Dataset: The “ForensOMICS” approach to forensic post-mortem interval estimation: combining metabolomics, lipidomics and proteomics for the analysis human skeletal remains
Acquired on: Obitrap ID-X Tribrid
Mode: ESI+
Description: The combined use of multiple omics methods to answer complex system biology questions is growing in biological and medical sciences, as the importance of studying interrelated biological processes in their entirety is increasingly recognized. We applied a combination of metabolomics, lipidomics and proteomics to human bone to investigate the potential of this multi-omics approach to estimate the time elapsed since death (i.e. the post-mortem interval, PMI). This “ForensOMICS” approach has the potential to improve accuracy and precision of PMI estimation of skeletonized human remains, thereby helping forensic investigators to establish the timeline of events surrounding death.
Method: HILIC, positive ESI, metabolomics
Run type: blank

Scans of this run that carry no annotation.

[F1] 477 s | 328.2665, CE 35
<pre>
75.026; 307
89.059; 557
93.036; 999
98.984; 465
116.052; 420
117.073; 369
133.086; 278
148.196; 210
167.211; 199
283.175; 426
304.229; 239
</pre>

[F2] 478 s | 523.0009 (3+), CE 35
<pre>
133.085; 230
148.558; 73
149.546; 86
153.707; 107
167.104; 97
173.459; 999
198.613; 90
242.590; 105
700.567; 115
1349.790; 124
1543.864; 128
</pre>

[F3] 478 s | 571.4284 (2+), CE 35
<pre>
133.085; 999
137.815; 237
173.463; 592
177.112; 540
180.321; 283
203.442; 247
218.933; 249
221.139; 370
237.940; 256
244.359; 245
387.510; 256
393.827; 255
428.762; 303
499.913; 270
905.704; 324
920.105; 287
931.163; 299
1021.018; 295
</pre>

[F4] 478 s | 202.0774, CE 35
<pre>
62.060; 43
68.073; 33
84.934; 31
102.091; 43
141.165; 42
202.077; 999
</pre>

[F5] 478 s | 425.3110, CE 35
<pre>
65.945; 704
74.052; 743
86.867; 999
101.985; 820
108.033; 817
156.165; 738
169.127; 828
197.159; 800
357.730; 711
396.135; 760
</pre>

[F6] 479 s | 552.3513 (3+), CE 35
<pre>
144.441; 289
147.343; 439
147.351; 539
147.361; 622
147.370; 443
147.378; 352
147.387; 247
173.457; 450
173.464; 303
177.112; 610
198.164; 265
205.037; 304
263.091; 300
406.712; 346
535.457; 999
637.450; 347
758.687; 345
1079.103; 381
</pre>

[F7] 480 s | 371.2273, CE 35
<pre>
89.059; 999
161.105; 889
162.150; 752
283.779; 852
</pre>

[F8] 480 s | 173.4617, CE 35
<pre>
55.896; 999
84.958; 824
90.061; 903
94.119; 756
116.868; 820
</pre>

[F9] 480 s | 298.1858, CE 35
<pre>
57.037; 729
87.044; 999
96.979; 594
121.159; 691
123.845; 556
231.782; 567
238.823; 574
246.730; 712
</pre>

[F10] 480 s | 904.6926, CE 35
<pre>
97.124; 412
98.959; 463
129.863; 636
133.085; 820
208.779; 684
218.983; 757
232.151; 752
249.856; 783
333.938; 779
334.067; 782
398.902; 871
588.709; 866
709.923; 844
746.348; 999
</pre>

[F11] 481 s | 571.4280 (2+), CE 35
<pre>
133.086; 724
134.742; 229
173.460; 999
177.111; 239
196.627; 224
273.421; 262
290.076; 277
296.778; 250
336.337; 267
371.745; 264
377.837; 275
379.282; 250
426.716; 244
519.899; 281
544.308; 282
725.477; 287
740.824; 262
973.435; 264
</pre>

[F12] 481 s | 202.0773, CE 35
<pre>
62.060; 35
72.022; 34
84.973; 35
98.031; 32
99.853; 33
102.091; 48
126.860; 35
134.964; 33
202.077; 999
</pre>
